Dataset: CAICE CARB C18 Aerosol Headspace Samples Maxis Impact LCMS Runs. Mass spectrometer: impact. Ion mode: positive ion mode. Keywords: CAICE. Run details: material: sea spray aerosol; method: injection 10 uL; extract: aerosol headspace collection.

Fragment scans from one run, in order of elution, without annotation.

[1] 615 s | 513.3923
mz;I(rel)
147.0935;100.0
511.3886;91.5
184.8867;65.1
465.2581;59.5
510.8243;57.6
186.9977;56.6
161.0303;51.9
429.3407;50.0
88.8848;48.1
324.8500;47.2
511.4250;46.2
197.9752;45.3
266.8804;44.3
456.2218;44.3
511.8270;43.4
148.0882;42.4
164.9221;42.4
296.2958;40.6

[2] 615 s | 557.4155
mz;I(rel)
555.4026;100.0
399.8112;78.2
478.8743;78.2
229.0489;73.1
224.9845;66.7
132.0710;65.4
470.7258;65.4
472.8553;60.2
523.0724;60.2
385.9061;59.0
519.2670;59.0
320.9336;57.7
147.0952;56.4
263.9065;56.4
304.8873;55.1
323.8007;55.1
356.8743;55.1
485.5926;55.1

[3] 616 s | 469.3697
mz;I(rel)
179.1097;100.0
386.1044;98.3
240.2794;86.5
307.1966;86.5
397.3171;83.0
308.9033;78.0
386.2412;78.0
242.8354;76.3
213.0124;74.6
218.0836;74.6
304.9700;72.9
387.1641;72.9
333.4028;71.2
385.1956;71.2
388.6837;69.5
381.3287;64.4
185.8928;62.7
289.1500;61.0

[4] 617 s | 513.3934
mz;I(rel)
184.8903;100.0
147.0946;84.4
423.8761;63.5
331.8904;58.3
460.9391;49.0
247.9066;46.9
104.9868;45.8
133.0667;45.8
148.0951;45.8
162.9510;45.8
457.2280;45.8
511.3728;42.7
132.0593;41.7
266.8863;41.7
319.0653;41.7
323.1562;40.6
429.1987;40.6
107.9643;39.6

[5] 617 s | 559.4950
mz;I(rel)
557.4450;100.0
473.3366;20.0
502.5332;14.1
293.9959;13.2
316.1734;12.1
184.8920;11.7
403.1732;11.5
219.9583;11.2
556.3625;10.6
291.8959;10.4
518.3293;10.4
482.0747;10.1
543.0562;10.1
556.4329;9.9
371.1677;9.5
478.2705;9.5
481.2193;9.5
520.2890;9.5

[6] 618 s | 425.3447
mz;I(rel)
283.0287;100.0
177.0159;98.3
142.9376;91.2
343.2121;91.2
185.8764;89.5
147.0950;87.7
343.1371;87.7
365.1439;87.7
300.8995;84.2
385.1738;82.5
184.8773;77.2
233.0778;73.7
239.1093;73.7
240.1067;73.7
367.1835;73.7
344.1411;70.2
423.1854;70.2
104.9990;68.4

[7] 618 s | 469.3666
mz;I(rel)
385.1803;100.0
175.0450;50.8
467.3737;48.4
286.0241;42.8
227.1413;41.1
311.0808;41.1
345.1748;41.1
350.0577;41.1
324.8024;40.3
131.9929;39.5
302.1599;39.5
458.6745;38.7
172.9805;37.9
224.9647;35.5
439.2178;34.7
309.3051;33.9
266.8959;33.1
259.1270;32.3

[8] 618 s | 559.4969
mz;I(rel)
557.4427;100.0
519.2517;21.2
184.8897;18.3
129.9867;14.1
478.8705;14.1
397.8680;13.6
224.8782;13.1
317.1640;12.6
103.1427;11.8
527.4506;11.2
226.9915;10.7
230.2931;10.7
371.1609;10.7
474.3382;10.5
557.3522;10.5
557.5197;10.5
263.2342;10.2
186.9978;9.9

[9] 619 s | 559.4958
mz;I(rel)
557.4380;100.0
284.8182;14.0
455.2742;12.3
552.2986;12.3
503.3673;11.4
189.1469;11.2
449.0034;11.0
473.3488;10.1
489.8647;10.1
249.8863;9.9
535.8972;9.5
398.2928;9.2
134.9984;9.0
399.1549;9.0
425.4088;9.0
474.2867;9.0
184.8883;8.8
269.8705;8.8

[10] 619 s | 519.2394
mz;I(rel)
517.3698;100.0
456.4120;19.1
251.0381;18.3
251.1421;18.3
213.0125;17.9
515.4133;17.2
516.4296;17.2
184.8954;16.9
451.8480;16.9
346.7915;16.1
419.1317;16.1
224.8792;15.8
359.1386;15.8
175.1188;15.4
182.8927;14.6
147.1214;14.3
351.2086;14.3
358.1820;14.3

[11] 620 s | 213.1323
mz;I(rel)
197.1112;100.0
93.0573;67.8
131.0597;67.8
130.0705;62.2
183.0931;57.8
120.0790;56.7
211.1823;54.5
122.0990;52.2
196.1148;51.1
134.0943;46.7
162.9562;46.7
156.0822;45.6
169.0850;45.6
129.0691;44.4
198.1263;43.3
180.0933;41.1
182.0843;41.1
157.0851;40.0

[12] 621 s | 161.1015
mz;I(rel)
132.0680;100.0
131.0609;44.3
146.0854;39.8
145.0762;32.5
119.0620;15.0
133.0773;12.5
127.1561;9.4
135.1037;9.2
101.0073;9.0
80.9374;8.7
148.1076;8.3
58.9740;8.2
73.0353;7.5
147.0881;7.5
114.9104;7.0
127.9737;6.8
74.0740;6.6
149.1258;6.4

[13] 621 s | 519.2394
mz;I(rel)
517.3845;100.0
517.3671;66.6
363.1757;26.9
349.7911;24.2
273.0493;20.4
515.4734;19.6
357.1514;18.5
184.8969;17.7
142.9595;17.3
173.0517;17.3
256.2104;17.3
421.2366;17.3
360.3126;16.9
188.0029;16.2
170.9913;15.8
247.0533;15.8
517.2927;15.4
415.2520;15.0

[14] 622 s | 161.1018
mz;I(rel)
132.0700;100.0
145.0775;41.3
131.0628;39.2
133.0729;28.5
146.0833;27.3
134.0737;15.0
131.9293;14.5
118.8532;12.6
147.1033;12.6
148.1293;12.4
104.0518;10.0
107.0161;10.0
118.0762;9.7
119.0584;9.7
116.0448;9.0
159.0847;8.6
145.1464;8.3
134.0967;7.6

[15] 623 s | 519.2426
mz;I(rel)
517.3784;100.0
184.8847;44.7
356.0933;30.6
517.4477;26.7
517.0771;25.2
419.2225;23.8
269.0092;23.3
405.1650;22.8
128.9520;21.8
414.2375;21.8
516.3494;21.4
279.9800;20.9
133.0808;20.4
297.2001;20.4
357.1523;20.4
425.7953;20.4
478.9938;20.4
147.0880;19.9

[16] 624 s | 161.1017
mz;I(rel)
132.0675;100.0
145.0773;50.7
131.0616;33.5
146.0842;30.5
132.0250;17.4
147.1166;15.1
118.0565;13.7
90.1075;13.5
116.9401;13.0
142.0167;12.6
148.0854;12.3
130.0604;11.9
82.9933;11.6
159.0877;11.6
131.9901;11.2
88.0671;10.5
68.9502;10.2
133.0851;10.0

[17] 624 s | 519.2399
mz;I(rel)
517.3755;100.0
363.1778;31.8
461.9858;19.3
128.9515;18.9
358.2046;18.2
407.7622;17.5
271.0150;17.1
427.4374;16.4
458.4024;16.4
144.9418;16.1
147.0901;16.1
173.0173;15.7
224.8835;15.7
463.2005;15.7
307.1026;15.4
457.1175;15.0
473.3214;15.0
517.4560;15.0

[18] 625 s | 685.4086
mz;I(rel)
519.2546;100.0
603.2504;83.3
265.1674;79.5
683.4393;79.5
327.1365;74.3
195.9682;73.1
247.7753;73.1
628.9257;70.5
683.0102;70.5
664.4306;69.2
659.6227;67.9
604.6188;62.8
496.3163;61.5
401.7891;59.0
627.0170;59.0
683.5360;59.0
384.1573;57.7
406.1336;57.7

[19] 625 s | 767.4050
mz;I(rel)
685.4359;100.0
686.4348;55.4
687.4323;18.6
688.4503;11.7
519.2558;10.3
108.0797;8.5
639.6080;8.2
125.0633;8.0
175.1215;8.0
686.1252;7.4
749.0161;7.1
457.8280;7.0
102.1309;6.7
686.5502;6.5
703.4252;6.5
103.1287;6.4
438.2895;6.4
617.5917;5.9

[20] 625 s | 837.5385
mz;I(rel)
175.1240;100.0
176.1222;42.9
132.0685;20.7
175.1542;16.0
685.4274;14.8
757.0269;13.5
293.9942;12.5
685.4731;11.4
108.9937;10.9
175.0347;10.0
177.1061;9.5
417.9444;8.6
481.2327;8.6
173.0723;7.7
281.0587;7.4
326.9819;7.4
172.1083;7.0
597.3307;7.0

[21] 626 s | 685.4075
mz;I(rel)
520.2592;100.0
683.2444;100.0
658.0779;92.3
552.3398;89.2
328.3507;87.7
496.2809;87.7
609.3870;87.7
519.2540;83.1
396.6726;78.5
610.8464;78.5
625.6750;78.5
651.7523;78.5
658.9454;78.5
497.2485;76.9
663.5221;76.9
316.1992;75.4
575.6426;75.4
433.0194;73.8

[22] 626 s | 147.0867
mz;I(rel)
132.0689;100.0
131.0614;49.3
119.0590;14.4
133.0689;14.4
131.9249;5.6
104.0480;5.6
125.8655;4.5
92.0527;4.1

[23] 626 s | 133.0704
mz;I(rel)
121.0882;100.0
92.0493;88.4
46.0304;69.8
104.9138;48.8

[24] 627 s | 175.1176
mz;I(rel)
132.0695;100.0
131.0617;59.8
133.0718;20.3
145.0791;18.2
119.0633;16.4
131.9090;9.9
146.0817;8.0
104.0499;7.5
171.0980;7.4
88.1141;6.8
138.9179;6.7
145.0165;6.7
103.8796;6.3
120.0662;6.1
173.1042;5.9
118.9206;5.8
157.0755;5.8
92.0474;5.7

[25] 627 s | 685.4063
mz;I(rel)
497.2715;100.0
441.2106;76.1
519.2407;74.3
553.3472;67.0
665.4554;57.8
552.3212;56.9
221.0698;55.9
537.3370;49.5
519.2761;48.6
606.2656;48.6
652.1443;48.6

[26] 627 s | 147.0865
mz;I(rel)
132.0695;100.0
131.0635;30.7
133.0715;14.7
119.0606;8.8
104.0459;6.6
120.0621;4.2

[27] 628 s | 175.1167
mz;I(rel)
132.0675;100.0
131.0606;44.5
133.0733;29.4
145.0763;21.3
160.1035;13.2
117.9059;8.7
129.0606;7.9
134.1025;7.8
135.0822;7.7
104.9914;7.1
146.0988;6.8
130.9903;6.1
130.9061;5.7
119.0630;5.5
160.1286;5.5
69.9433;5.4
116.9835;5.4
157.0707;5.4

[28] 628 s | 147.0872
mz;I(rel)
132.0689;100.0
131.0620;36.6
119.0586;9.3
133.0720;8.3

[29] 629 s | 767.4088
mz;I(rel)
685.4418;100.0
686.4471;59.1
687.4473;12.2
688.4509;8.3
519.2781;4.2

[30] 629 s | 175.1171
mz;I(rel)
132.0703;100.0
145.0733;21.1
160.1080;19.8
131.0620;18.5
58.9972;9.5
116.9794;8.8
159.0884;8.8
134.0743;8.7
115.1049;8.5
53.0073;8.3
108.0766;8.3
158.0795;8.2
92.0496;7.7
118.0508;7.5
169.9300;7.5
104.0584;7.4
114.9428;7.4
133.0218;7.4

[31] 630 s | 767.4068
mz;I(rel)
685.4406;100.0
686.4521;63.4
687.4442;19.3
108.0816;5.3
519.2642;5.1
686.5388;4.1

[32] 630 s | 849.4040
mz;I(rel)
685.4436;100.0
686.4449;63.8
687.4449;15.4
187.0006;10.1
104.9932;5.3
686.6010;5.1
189.1366;4.2

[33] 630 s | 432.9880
mz;I(rel)
104.9931;100.0
186.9989;97.9
268.9999;31.2
184.8948;18.7
189.0502;16.3
431.3312;11.4
129.9936;11.2
270.0233;10.3
61.0466;9.2
269.1156;9.2
431.2321;9.2
225.9016;9.0
257.1169;9.0
268.8873;8.8
188.0399;8.6
269.1417;8.2
270.9975;8.0
185.8914;7.7

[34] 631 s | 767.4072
mz;I(rel)
685.4454;100.0
686.4462;48.5
687.4501;14.5
102.1272;8.0

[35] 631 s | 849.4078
mz;I(rel)
685.4465;100.0
686.4512;58.0
687.4470;14.2
104.9926;7.4

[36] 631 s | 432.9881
mz;I(rel)
186.9991;100.0
104.9937;85.6
269.0019;42.5
184.8954;11.7
187.9997;10.7
106.9699;6.9
164.9264;5.6
293.2161;5.4
129.9850;5.1
189.0537;5.0
105.9931;4.9
269.0571;4.9
328.1990;4.9
106.9514;4.8
221.0775;4.7
270.0048;4.4
431.3246;4.4
122.8309;4.3

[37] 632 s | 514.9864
mz;I(rel)
186.9995;100.0
269.0041;50.3
104.9923;42.5
188.0032;9.9
270.0190;8.6
106.0006;6.0
348.9993;5.6
184.8896;4.3
513.4129;4.2

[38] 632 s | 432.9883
mz;I(rel)
186.9999;100.0
104.9937;89.5
269.0052;20.7
184.8925;11.7
105.9949;7.4
188.0050;5.4
270.0151;5.4
271.0831;4.4
129.9969;4.2

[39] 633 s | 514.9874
mz;I(rel)
186.9990;100.0
269.0052;57.4
104.9934;51.7
270.0079;6.8
188.0068;6.5
513.4142;4.6
184.8928;4.2

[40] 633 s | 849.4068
mz;I(rel)
685.4464;100.0
686.4479;48.5
687.4512;10.6
187.0014;9.7
104.9932;7.7
688.4493;5.1
269.0017;4.8

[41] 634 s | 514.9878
mz;I(rel)
186.9995;100.0
269.0043;50.1
104.9931;43.8
188.0026;8.6
105.9956;5.1
270.0038;4.4

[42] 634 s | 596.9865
mz;I(rel)
269.0042;100.0
186.9994;87.8
104.9936;32.0
188.0027;8.9
184.8977;7.5
270.0064;6.6
266.8976;5.3
351.0034;5.2
348.9014;4.8
433.0170;4.6

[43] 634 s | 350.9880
mz;I(rel)
104.9932;100.0
187.0003;79.5
184.8924;16.4
269.0058;15.4
105.9971;6.8
188.0024;6.4

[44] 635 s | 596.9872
mz;I(rel)
186.9993;100.0
269.0045;66.2
104.9926;30.4
270.0047;13.9
266.9033;6.4
188.0036;6.1
184.8887;4.3

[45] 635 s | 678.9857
mz;I(rel)
269.0040;100.0
186.9986;52.4
104.9927;11.5
433.0133;10.8
351.0108;7.5
270.0063;5.2
188.0019;4.2

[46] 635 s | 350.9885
mz;I(rel)
104.9938;100.0
186.9995;88.4
269.0039;21.9
184.8934;6.2
187.9986;5.5

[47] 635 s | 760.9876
mz;I(rel)
269.0037;100.0
186.9999;35.8
433.0125;13.4
270.0067;9.1
104.9936;8.5
515.0163;7.2
351.0063;5.8
348.9035;5.2

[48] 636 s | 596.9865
mz;I(rel)
186.9992;100.0
269.0027;74.0
104.9930;29.0
270.0074;7.4
188.0037;4.7

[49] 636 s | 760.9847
mz;I(rel)
269.0034;100.0
186.9989;43.8
433.0095;21.1
351.0088;10.7
104.9940;10.3
270.0082;8.5
515.0173;5.8
434.0146;5.7
271.0052;4.7

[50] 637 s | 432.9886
mz;I(rel)
104.9932;100.0
186.9990;77.6
269.0026;25.3
187.9999;5.8

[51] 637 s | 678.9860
mz;I(rel)
269.0031;100.0
186.9988;57.6
104.9943;15.5
433.0117;12.2
270.0075;10.1
351.0065;5.7

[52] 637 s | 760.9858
mz;I(rel)
269.0036;100.0
186.9985;31.9
433.0095;15.3
515.0101;8.1
351.0054;7.1
104.9929;6.9
270.0073;5.8

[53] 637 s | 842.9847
mz;I(rel)
269.0039;100.0
433.0095;37.9
186.9983;22.3
515.0140;18.3
351.0049;11.6
270.0055;9.4
434.0107;7.9
104.9940;6.1

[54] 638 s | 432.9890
mz;I(rel)
104.9930;100.0
186.9987;90.4
269.0021;14.9

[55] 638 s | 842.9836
mz;I(rel)
269.0020;100.0
433.0077;35.7
186.9980;22.4
515.0115;17.2
351.0074;17.0
270.0084;9.4
104.9919;5.5
434.0131;4.7

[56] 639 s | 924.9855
mz;I(rel)
269.0022;100.0
433.0082;48.4
515.0106;31.5
186.9988;20.7
351.0027;12.6
270.0074;11.4
434.0142;11.2
597.0104;10.7
516.0114;4.2

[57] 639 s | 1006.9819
mz;I(rel)
269.0029;100.0
433.0068;87.5
515.0101;73.2
351.0050;18.7
516.0174;17.8
186.9977;17.5
597.0135;15.8
679.0153;12.4
434.0142;11.4
270.0042;6.3
512.9094;5.2
104.9971;5.1
271.0062;4.3
351.0529;4.3
594.9101;4.1
515.1054;4.0

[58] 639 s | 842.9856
mz;I(rel)
269.0015;100.0
433.0081;27.8
186.9964;23.3
515.0100;13.0
351.0040;10.3
270.0045;9.6
434.0104;5.0
104.9918;4.9

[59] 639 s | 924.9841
mz;I(rel)
269.0025;100.0
433.0075;49.8
515.0112;29.3
186.9964;19.1
351.0066;14.5
270.0062;8.1
434.0155;7.4
597.0136;5.7
516.0119;4.9
430.9079;4.3

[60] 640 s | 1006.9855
mz;I(rel)
269.0023;100.0
433.0069;79.6
515.0101;56.8
597.0100;28.0
351.0045;23.4
679.0310;17.6
516.0126;15.9
434.0011;9.6
186.9988;9.5
270.0048;7.6
430.9203;5.9
104.9937;5.6
271.9716;5.6
430.8775;5.0
271.0030;4.8
594.8905;4.4
598.0768;4.3

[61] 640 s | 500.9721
mz;I(rel)
186.9980;100.0
104.9926;68.4
268.9991;38.2
254.9908;24.0
244.9557;15.5
173.0206;14.3
324.9618;10.9
170.9733;9.2
172.9783;9.2
229.0316;8.7
140.9576;8.4
447.3382;8.4
105.0138;8.2
319.9447;8.2
188.0112;7.7
240.8573;7.6
177.0421;7.1
246.9693;7.1

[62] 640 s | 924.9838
mz;I(rel)
269.0016;100.0
433.0068;43.4
515.0099;28.0
186.9991;15.7
270.0016;8.9
351.0061;8.7
434.0077;8.7
597.0071;6.3
516.0137;4.4

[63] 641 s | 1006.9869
mz;I(rel)
269.0016;100.0
433.0074;75.3
515.0129;70.3
186.9971;36.3
351.0063;31.1
516.0126;17.8
679.0124;16.0
597.0040;14.8
434.0227;13.3
270.0052;12.5
352.0111;9.2
271.0030;8.7
594.9148;8.2
761.0666;7.1
631.0090;6.9
676.5147;6.4
680.0400;6.4
517.0354;6.3

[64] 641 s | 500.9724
mz;I(rel)
186.9974;100.0
104.9911;74.7
269.0016;41.3
254.9850;29.3
172.9825;28.2
269.9998;16.9
342.9595;13.5
462.2611;12.2
244.9517;12.0
348.1310;12.0
187.9925;11.8
175.0484;10.9
163.0887;10.7
177.0432;10.7
264.9967;10.7
78.8930;10.4
161.0204;10.2
256.0292;10.2

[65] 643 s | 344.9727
mz;I(rel)
104.9915;100.0
262.9814;61.1
180.9808;52.7
215.0071;37.6
198.9962;26.2
104.9336;21.8
225.0076;19.8
197.0000;19.5
228.0312;19.5
220.9677;17.4
342.0927;17.4
187.0003;17.1
132.9885;16.4
261.1345;16.1
321.9059;16.1
151.0962;15.8
261.9771;15.8
280.9413;15.8

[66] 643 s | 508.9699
mz;I(rel)
262.9825;100.0
104.9912;32.0
344.9866;29.2
263.9874;8.9
345.9864;6.2
186.9970;5.5
266.9877;5.5
280.9962;5.3

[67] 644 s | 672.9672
mz;I(rel)
344.9826;100.0
262.9827;77.9
104.9904;20.5
345.9837;14.5
424.9857;10.4
268.9885;10.1
510.9725;9.9
342.9645;9.7
426.9715;8.2
264.0117;8.1
440.9778;7.8
263.9907;7.5
302.9724;7.5
338.9609;7.5
586.9545;7.1
427.0132;6.7
644.3124;6.7
182.9811;6.6

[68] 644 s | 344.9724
mz;I(rel)
104.9920;100.0
262.9850;48.2
180.9796;23.0
198.9909;23.0
229.0241;22.6
215.0080;16.3
278.9750;15.9
260.9594;13.8
217.0036;11.2
320.2162;11.2
176.9520;10.1
240.9635;10.1
279.1373;9.9
264.9754;9.7
203.1248;9.5
48.0419;9.3
104.8561;9.3
239.0534;9.3

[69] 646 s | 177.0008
mz;I(rel)
132.0672;100.0
175.1252;54.9
131.0607;45.4
133.0721;19.0
145.0750;18.0
119.0576;15.0
98.9757;14.2
116.9833;10.3
144.9546;10.2
116.9505;6.4
118.9733;6.4
85.9412;5.8
125.9877;5.8
104.0576;5.3
136.9517;5.2
134.9590;5.0
92.0069;5.0
121.0877;4.9

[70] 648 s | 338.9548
mz;I(rel)
256.9634;100.0
274.9765;84.9
292.9855;52.6
98.9753;45.2
257.9586;27.8
102.9912;15.6
294.9512;15.3
250.8803;14.8
180.9780;14.6
275.0859;14.6
238.0176;14.3
239.9711;14.3
221.0837;14.0
190.9479;13.8
337.2379;13.5
170.8892;13.2
229.1297;13.2
175.0055;13.0

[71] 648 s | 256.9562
mz;I(rel)
132.9599;100.0
98.9737;83.3
116.9893;42.4
191.9720;31.1
190.8737;27.2
142.9549;22.7
158.9401;22.7
150.9690;22.4
111.9814;21.4
173.9859;21.0
173.9621;19.8
155.9776;19.3
156.8903;18.6
167.9617;17.8
113.9696;15.7
204.8777;15.7
114.9458;14.7
156.9917;14.0

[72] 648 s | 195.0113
mz;I(rel)
132.9598;100.0
150.9688;42.0
155.9741;41.5
142.9561;39.9
173.9872;23.3
114.9477;22.8
98.9726;13.3
111.9832;13.2
143.9599;13.0
133.9609;10.5
153.9758;9.5
148.9825;9.4
138.0888;8.9
130.9660;8.7
92.9018;8.6
111.9617;8.4
133.9881;8.2
189.9544;8.2

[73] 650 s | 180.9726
mz;I(rel)
98.9748;100.0
116.9838;34.1
126.9724;19.7
68.0743;12.8
108.9671;11.9
94.0283;11.7
99.9776;11.1
127.9685;10.4
134.9980;9.5
128.9738;9.3
122.0962;9.1
91.0099;8.7
100.9728;8.7
149.0206;8.5
52.0769;8.3
98.8913;8.2
123.0980;8.2
132.9792;8.2

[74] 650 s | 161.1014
mz;I(rel)
132.0686;100.0
145.0753;74.4
131.0592;43.7
98.9744;43.3
146.0841;41.2
133.0752;16.7
119.0617;14.0
99.9742;13.2
151.8159;12.4
118.0628;10.9
118.9743;10.5
120.0766;10.3
127.9507;10.1
147.0930;10.1
116.9806;9.9
146.0595;9.7
55.0224;9.5
110.1218;9.5
